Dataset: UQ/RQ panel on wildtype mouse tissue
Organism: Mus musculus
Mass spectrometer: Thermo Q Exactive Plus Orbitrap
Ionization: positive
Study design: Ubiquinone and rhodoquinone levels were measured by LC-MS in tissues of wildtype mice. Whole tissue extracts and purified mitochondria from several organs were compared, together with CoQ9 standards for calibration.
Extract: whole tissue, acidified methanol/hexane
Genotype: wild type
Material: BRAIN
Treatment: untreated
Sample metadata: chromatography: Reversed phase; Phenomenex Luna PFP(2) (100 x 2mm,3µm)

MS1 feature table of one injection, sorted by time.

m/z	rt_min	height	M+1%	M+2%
902.590	0.29	3.7e4	-	-
821.581	0.29	2.6e4	-	-
615.495	0.29	2.4e4	-	-
848.487	0.29	2.4e4	-	-
876.520	0.30	6.5e4	-	-
852.496	0.30	5.0e4	-	-
862.511	0.30	3.8e4	-	-
844.527	0.30	3.6e4	-	-
857.576	0.30	2.8e4	-	-
831.505	0.30	4.5e4	-	-
882.488	0.30	3.7e4	-	-
942.484	0.30	3.0e4	-	-
741.528	0.30	3.4e4	-	-
803.553	0.30	3.0e4	-	-
692.523	0.30	2.7e4	-	-
820.599	0.31	4.7e4	-	-
789.546	0.31	7.5e4	-	-
908.514	0.31	3.8e4	-	-
817.576	0.32	3.0e4	-	-
850.493	0.32	3.2e4	-	-
831.506	0.32	4.2e4	-	-
819.576	0.32	3.3e4	-	-
793.864	0.32	2.6e4	-	-
764.534	0.33	6.4e4	-	-
692.535	0.35	2.8e4	-	-
789.549	0.35	5.8e4	-	-
877.531	0.36	3.2e4	78	-
874.509	0.36	3.2e4	-	-
800.618	0.36	2.4e4	-	-
760.809	0.37	3.0e4	59	-
803.560	0.37	2.7e4	-	-
764.517	0.39	6.5e4	-	-
899.805	0.39	2.8e4	-	-
876.528	0.40	5.2e4	-	-
902.589	0.40	3.2e4	-	-
831.523	0.41	3.8e4	-	-
765.525	0.41	3.5e4	-	-
884.772	0.42	4.2e4	-	-
630.633	0.42	3.7e4	-	-
862.509	0.42	3.7e4	40	-
908.508	0.42	2.9e4	-	-
842.579	0.43	2.7e4	-	-
911.555	0.43	2.8e4	-	-
817.556	0.43	2.8e4	-	-
846.479	0.44	2.4e4	-	-
768.786	0.44	4.2e4	-	-
831.553	0.44	3.4e4	-	-
882.747	0.44	4.8e4	-	-
901.797	0.45	3.0e4	-	-
880.502	0.45	4.2e4	-	-
760.216	0.45	3.1e4	-	-
775.576	0.45	7.9e4	-	-
792.313	0.45	5.9e4	-	-
875.805	0.45	4.9e4	-	-
800.639	0.45	3.5e4	-	-
897.638	0.45	3.0e4	-	-
755.567	0.45	4.8e4	-	-
879.736	0.45	4.8e4	-	-
821.588	0.45	4.0e4	-	-
828.544	0.45	3.4e4	-	-
798.536	0.46	8.9e4	-	-
889.597	0.46	4.8e4	-	-
799.531	0.46	5.5e4	-	-
907.607	0.46	4.6e4	-	-
923.657	0.46	4.0e4	60	-
903.584	0.46	2.5e4	-	-
755.576	0.47	4.5e4	-	-
948.665	0.47	3.4e4	-	-
615.577	0.47	2.6e4	-	-
701.534	0.47	2.5e4	-	-
830.556	0.47	7.4e4	-	-
861.626	0.47	3.0e4	-	-
634.450	0.47	3.4e4	-	-
954.789	0.47	3.4e4	55	-
768.264	0.47	7.1e4	-	-
831.572	0.47	5.8e4	-	-
947.660	0.47	5.0e4	-	-
716.555	0.47	4.4e4	66	-
895.614	0.47	4.2e4	-	-
761.361	0.47	4.0e4	-	-
799.549	0.47	3.9e4	-	-
800.619	0.47	3.7e4	-	-
854.566	0.48	7.2e4	-	-
860.636	0.48	6.8e4	-	-
768.322	0.48	6.4e4	-	-
761.876	0.48	4.5e4	-	-
734.301	0.48	3.1e4	-	-
878.568	0.48	2.9e4	-	-
692.536	0.48	2.6e4	-	-
824.612	0.48	2.4e4	-	-
760.300	0.48	9.0e4	61	-
768.845	0.48	6.3e4	-	-
707.542	0.48	5.9e4	-	-
862.628	0.48	3.2e4	-	-
871.622	0.48	2.9e4	-	-
828.712	0.48	2.6e4	-	-
928.771	0.48	6.7e4	69	-
773.592	0.48	6.6e4	-	-
899.654	0.48	3.4e4	-	-
919.589	0.48	3.4e4	-	-
714.545	0.48	2.9e4	-	-
855.576	0.48	5.3e4	-	-
819.599	0.48	4.4e4	-	-
765.536	0.48	3.6e4	-	-
678.478	0.48	2.7e4	-	-
803.568	0.48	2.4e4	-	-
635.540	0.48	5.9e4	62	-
805.562	0.48	5.5e4	-	-
890.616	0.48	3.2e4	-	-
961.558	0.48	2.7e4	-	-
903.585	0.49	2.8e4	-	-
880.522	0.49	3.4e4	-	-
860.775	0.49	2.7e4	-	-
608.389	0.49	2.8e4	-	-
861.632	0.49	2.7e4	-	-
885.782	0.49	4.8e4	-	-
827.720	0.49	4.2e4	-	-
868.480	0.49	2.8e4	-	-
768.182	0.50	2.4e4	-	-
849.776	0.50	2.4e4	-	-
885.549	0.50	9.7e4	53	-
857.587	0.50	5.0e4	-	-
800.531	0.50	3.1e4	-	-
901.797	0.50	2.9e4	-	-
911.563	0.50	2.6e4	-	-
831.555	0.50	3.5e4	-	-
899.792	0.50	3.1e4	-	-
830.728	0.50	4.3e4	-	-
641.513	0.51	2.7e4	-	-
890.606	0.51	2.6e4	-	-
803.557	0.51	2.8e4	-	-
600.511	0.51	5.2e4	-	-
849.772	0.51	3.6e4	-	-
819.586	0.51	3.2e4	-	-
899.807	0.52	3.6e4	-	-
889.584	0.52	6.1e4	-	-
828.542	0.52	3.9e4	-	-
669.419	0.52	3.6e4	-	-
773.443	0.52	3.1e4	-	-
877.535	0.52	2.5e4	-	-
884.773	0.52	6.5e4	-	-
868.467	0.52	3.9e4	-	-
768.320	0.52	3.6e4	-	-
839.532	0.52	9.0e4	-	-
816.567	0.52	6.3e4	-	-
860.492	0.52	5.9e4	-	-
875.795	0.52	5.5e4	-	-
873.776	0.52	3.7e4	-	-
664.118	0.52	2.4e4	-	-
841.573	0.52	5.3e4	-	-
908.533	0.52	2.6e4	-	-
818.589	0.53	5.7e4	-	-
755.574	0.53	3.9e4	-	-
844.524	0.53	2.9e4	-	-
856.571	0.53	8.5e4	-	-
816.697	0.53	5.6e4	-	-
861.491	0.53	3.8e4	-	-
902.571	0.53	3.2e4	-	-
625.392	0.53	3.0e4	-	-
686.398	0.53	2.7e4	-	-
846.479	0.53	2.5e4	-	-
890.622	0.54	2.7e4	-	-
902.807	0.55	3.7e4	-	-
902.816	0.55	3.3e4	-	-
877.794	0.55	2.4e4	-	-
627.204	0.56	4.0e4	32	-
901.803	0.56	3.4e4	-	-
873.778	0.56	4.4e4	-	-
830.494	0.56	3.5e4	-	-
850.487	0.58	2.9e4	51	-
890.446	0.58	4.1e4	-	-
881.490	0.58	3.1e4	-	-
868.465	0.58	3.0e4	-	-
866.453	0.58	2.7e4	-	-
907.519	0.58	2.5e4	-	-
860.522	0.59	6.6e4	-	-
925.509	0.59	3.2e4	-	-
877.820	0.59	2.6e4	-	-
902.569	0.59	2.4e4	-	-
882.481	0.59	2.9e4	-	-
941.481	0.60	3.4e4	69	-
800.532	0.60	2.9e4	43	-
876.533	0.60	4.6e4	-	-
902.591	0.60	2.9e4	-	-
908.523	0.60	2.8e4	-	-
846.469	0.60	2.7e4	-	-
830.495	0.60	5.3e4	-	-
868.469	0.60	3.9e4	-	-
839.534	0.61	8.0e4	-	-
892.473	0.61	3.0e4	-	-
831.719	0.61	2.6e4	-	-
862.518	0.62	4.1e4	-	-
877.527	0.62	2.5e4	-	-
892.482	0.62	3.1e4	-	-
800.539	0.62	2.8e4	-	-
873.800	0.63	3.0e4	-	-
727.549	0.63	6.2e4	-	-
820.594	0.63	3.6e4	-	-
768.321	0.63	3.0e4	-	-
760.874	0.64	4.1e4	53	-
